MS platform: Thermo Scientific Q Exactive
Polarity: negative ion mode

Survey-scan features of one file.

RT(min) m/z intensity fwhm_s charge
10.01 173.082 2.7e6 6 1
10.01 201.041 2.5e6 6 1
10.03 176.093 3.6e6 23 -
10.06 159.066 4.7e6 7 -
10.13 145.014 3.5e7 11 1
10.13 148.044 9.3e6 16 -
10.13 101.024 6.8e6 11 -
10.16 115.004 5.6e6 6 1
10.19 161.046 1.2e7 8 1
10.21 124.007 3.9e7 7 1
10.25 180.067 2.0e7 27 1
10.25 131.035 4.8e6 8 1
10.38 115.004 5.7e6 9 1
10.40 245.043 6.3e6 9 1
10.52 146.966 4.5e6 38 -
10.53 161.046 1.5e7 10 1
10.54 145.051 1.8e6 12 1
10.74 117.075 3.6e6 33 1
10.76 116.072 6.4e7 33 -
10.82 131.035 1.3e7 10 -
10.83 251.071 3.6e6 8 -
10.87 188.056 3.2e6 8 1
11.22 221.053 2.1e7 37 -
11.22 220.050 1.8e6 35 -
11.24 223.050 7.0e6 37 -
11.25 251.071 4.4e6 9 -
11.26 195.051 8.1e6 33 -
11.29 188.056 4.4e6 8 1
11.30 105.038 4.3e6 34 -
11.30 116.929 1.9e6 47 -
11.31 118.041 8.8e6 33 -
11.31 371.160 8.0e6 25 -
11.33 245.098 4.5e7 31 1
11.33 248.072 2.6e7 46 -
11.33 92.035 1.3e7 32 -
11.33 167.066 7.1e6 33 -
11.33 149.055 4.2e6 32 -
11.33 185.076 7.7e7 32 -
11.33 74.024 7.0e6 33 -
11.33 123.049 6.3e6 32 -
11.33 184.073 6.3e6 32 -
11.35 247.069 2.1e6 44 -
11.35 244.094 3.6e6 31 -
11.37 73.029 1.7e6 23 1
11.40 379.146 9.6e6 32 -
11.41 378.150 1.7e6 31 -
11.43 117.019 1.6e7 13 1
11.67 114.936 1.9e6 13 -
11.72 114.936 1.9e6 1 -
11.77 114.936 2.0e6 3 -
11.80 114.936 1.9e6 2 -
11.83 103.004 9.0e6 15 1
11.84 114.936 2.0e6 2 -
11.88 114.936 2.1e6 5 -
11.88 182.010 1.8e6 10 -
12.52 146.966 3.2e6 67 -
12.68 214.833 3.6e6 24 1
12.68 212.835 3.1e6 49 1
12.69 123.902 2.7e7 57 -
12.72 125.900 2.1e7 57 -
12.72 127.897 3.9e6 56 -
12.72 132.868 3.0e6 12 -
12.72 223.798 3.0e6 14 -
12.72 134.865 2.4e6 11 -
12.72 221.801 2.1e6 14 -
12.80 102.056 3.7e6 11 1
12.80 146.046 4.4e7 10 -
12.80 128.035 3.2e6 11 1
12.82 147.049 2.6e6 10 -
12.85 306.077 1.8e7 13 1
12.94 134.895 4.6e6 21 -
12.94 147.030 6.9e6 40 1
12.96 133.014 2.7e7 30 -
12.99 606.075 5.3e6 7 -
13.00 96.960 5.7e7 6 1
13.00 194.928 3.1e6 5 -
13.06 118.051 1.9e7 23 1
13.06 173.009 5.1e6 10 1
13.12 175.025 2.3e6 10 1
13.15 565.048 8.4e6 10 1
13.15 321.088 2.4e6 13 1
13.18 145.062 2.1e7 13 1
13.18 114.936 6.2e6 64 -
13.18 304.115 2.7e6 12 1
13.23 74.025 5.9e6 17 1
13.26 346.056 2.0e6 15 1
13.34 214.049 2.5e7 8 1
13.34 579.028 2.9e6 8 1
13.37 104.035 8.3e6 20 -
13.40 316.117 1.3e7 8 1
13.40 662.103 4.7e6 10 1
13.40 242.080 2.8e6 8 1
13.43 337.083 2.1e6 8 1
13.46 426.023 2.2e6 23 1
13.48 166.015 2.8e6 18 -
13.48 116.929 2.5e6 47 -
13.51 667.065 2.3e7 8 1
13.51 333.029 1.1e7 8 2
13.51 611.146 7.9e6 8 1
13.51 334.027 5.2e6 8 2
13.51 305.069 3.1e6 10 2
13.51 670.063 2.9e6 8 -
13.51 671.058 2.1e6 8 1
13.59 505.989 4.6e6 18 1
13.62 191.020 1.6e7 13 1
13.62 125.900 1.1e7 41 1
13.68 196.895 7.7e6 25 -
13.68 239.077 5.4e6 10 1
13.68 179.056 4.0e6 10 1
13.71 96.939 2.8e6 25 -
13.73 178.973 4.3e6 41 -
13.73 96.961 3.5e6 29 -
13.73 96.939 2.1e6 13 -
13.76 96.970 1.8e8 24 1
13.76 194.947 3.7e7 17 1
13.76 78.959 2.6e7 24 -
13.76 176.936 1.3e7 17 -
13.76 292.924 1.0e7 15 -
13.76 216.929 3.1e6 22 -
13.76 390.901 2.0e6 15 -
13.76 156.991 1.9e6 32 -
13.79 174.947 3.0e6 88 -
13.88 116.935 2.8e6 139 -
13.90 114.936 6.2e6 142 -
13.93 86.000 1.9e6 121 -
14.41 168.043 6.7e6 39 1
14.41 280.036 3.3e6 32 1
14.44 242.080 2.0e7 35 1
14.86 119.017 1.7e6 84 -
15.03 119.017 1.7e6 117 -
15.18 134.895 1.8e6 1 -
15.35 194.906 1.8e6 63 -
15.74 105.989 1.7e6 196 -
16.27 119.035 1.1e7 628 -
16.68 194.906 2.2e6 21 -
16.74 94.981 7.3e6 186 -
16.78 155.002 1.4e7 219 -
16.82 140.962 2.3e6 2 -
16.82 141.070 2.8e6 3 -
16.84 176.984 1.6e6 13 -
16.85 178.973 9.6e6 23 -
16.85 141.071 4.3e6 3 -
16.85 140.953 1.7e6 3 -
16.87 204.971 2.8e6 9 -
16.89 141.070 7.4e6 4 -
16.89 146.966 3.8e6 4 -
16.92 246.981 8.8e6 19 -
16.92 260.976 4.9e6 42 -
16.92 286.974 2.3e6 10 -
16.92 116.973 1.7e6 6 -
16.93 99.006 2.1e7 69 -
16.94 368.977 1.9e6 18 -
16.95 140.963 8.8e6 3 -
16.96 116.973 1.7e6 1 -
16.96 140.951 2.5e6 6 -
16.98 328.985 6.4e6 26 -
16.98 141.070 1.1e7 2 1
16.98 179.038 1.1e7 13 -
16.98 119.017 8.1e6 12 1
16.98 142.996 4.8e6 15 1
16.98 282.958 4.3e6 64 1
16.98 143.991 3.8e6 12 -
16.99 116.973 1.8e6 2 -
17.00 140.963 1.1e7 6 1
17.01 364.961 3.4e6 58 -
17.03 140.952 3.8e6 8 -
17.03 127.001 3.4e6 20 -
17.03 116.973 2.1e6 8 -
17.04 141.070 1.2e7 2 -
17.04 141.081 5.0e6 5 -
17.04 223.127 1.8e6 4 1
17.06 94.981 1.7e6 10 -
17.07 140.963 1.2e7 8 -
17.08 140.953 4.2e6 2 -
17.08 222.913 2.0e6 10 -
17.09 181.009 2.5e7 62 -
17.10 263.013 2.7e7 55 -
17.10 141.082 4.5e6 2 1
17.12 140.953 4.9e6 3 -
17.12 140.966 3.6e6 2 -
17.14 141.081 5.3e6 2 -
17.14 116.973 2.0e6 2 -
17.14 142.996 4.7e6 41 -
17.14 119.017 4.2e6 6 -
17.15 141.082 4.8e6 2 -
17.17 140.953 5.0e6 3 -
17.17 116.973 2.0e6 34 -
17.18 141.080 4.4e6 2 -
17.19 345.016 2.6e7 51 -
17.19 141.070 1.4e7 8 -
17.19 141.082 5.0e6 2 -
17.21 140.952 5.0e6 2 -
17.22 140.965 1.2e7 3 1
17.22 222.917 1.9e6 4 -
17.22 141.081 5.3e6 2 1
17.23 410.988 8.9e6 52 -
17.23 127.001 3.4e6 34 -
17.25 141.070 1.5e7 4 -
17.25 140.953 5.4e6 4 1
17.25 305.192 2.2e6 12 1
